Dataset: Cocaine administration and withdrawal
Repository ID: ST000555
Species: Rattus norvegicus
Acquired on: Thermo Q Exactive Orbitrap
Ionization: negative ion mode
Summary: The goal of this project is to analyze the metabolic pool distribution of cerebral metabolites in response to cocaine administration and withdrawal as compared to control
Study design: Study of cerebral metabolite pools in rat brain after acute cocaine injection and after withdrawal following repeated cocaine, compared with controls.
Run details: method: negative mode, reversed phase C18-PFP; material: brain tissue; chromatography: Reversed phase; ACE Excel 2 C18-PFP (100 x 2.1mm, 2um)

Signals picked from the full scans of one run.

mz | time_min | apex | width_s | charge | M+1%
641.2 | 5.92 | 7.5e3 | 4 | - | -
771.0 | 5.92 | 6.4e3 | 3 | - | -
556.0 | 5.93 | 3.7e4 | 3 | 1 | 41
901.8 | 5.93 | 3.6e4 | 11 | - | -
892.3 | 5.93 | 2.6e4 | 11 | - | -
570.0 | 5.93 | 2.6e4 | 3 | 1 | 37
626.4 | 5.93 | 1.9e4 | 5 | - | -
954.6 | 5.93 | 1.1e4 | 3 | - | -
963.1 | 5.93 | 1.1e4 | 5 | - | -
398.1 | 5.93 | 1.0e4 | 3 | - | -
465.5 | 5.93 | 8.9e3 | 3 | - | -
341.2 | 5.93 | 8.8e3 | 3 | - | -
959.8 | 5.93 | 8.3e3 | 3 | - | -
727.5 | 5.93 | 6.1e3 | 6 | - | -
425.4 | 5.93 | 6.0e3 | 8 | - | -
949.2 | 5.93 | 2.0e4 | 8 | - | -
861.0 | 5.93 | 1.6e4 | 6 | - | -
734.5 | 5.93 | 1.4e4 | 8 | - | -
963.7 | 5.93 | 1.3e4 | 4 | - | -
309.3 | 5.93 | 1.2e4 | 2 | - | -
354.0 | 5.93 | 1.0e4 | 2 | - | -
778.1 | 5.93 | 9.2e3 | 3 | - | -
443.5 | 5.93 | 7.9e3 | 6 | - | -
590.9 | 5.93 | 6.1e3 | 5 | - | -
159.0 | 5.93 | 5.9e3 | 9 | - | -
541.9 | 5.94 | 2.6e4 | 1 | - | -
352.8 | 5.94 | 2.2e4 | 3 | - | -
554.6 | 5.94 | 1.1e4 | 5 | - | -
512.4 | 5.94 | 1.0e4 | 3 | - | -
743.5 | 5.94 | 8.7e3 | 7 | - | -
563.8 | 5.94 | 8.2e3 | 3 | - | -
744.4 | 5.94 | 7.5e3 | 2 | - | -
165.0 | 5.94 | 6.0e3 | 19 | - | -
640.3 | 5.95 | 1.2e4 | 3 | - | -
973.9 | 5.95 | 1.0e4 | 10 | 1 | 72
478.6 | 5.95 | 8.1e3 | 4 | - | -
636.3 | 5.95 | 3.1e4 | 3 | - | -
658.9 | 5.95 | 2.6e4 | 10 | - | -
408.5 | 5.95 | 2.3e4 | 3 | - | -
806.4 | 5.95 | 1.3e4 | 3 | - | -
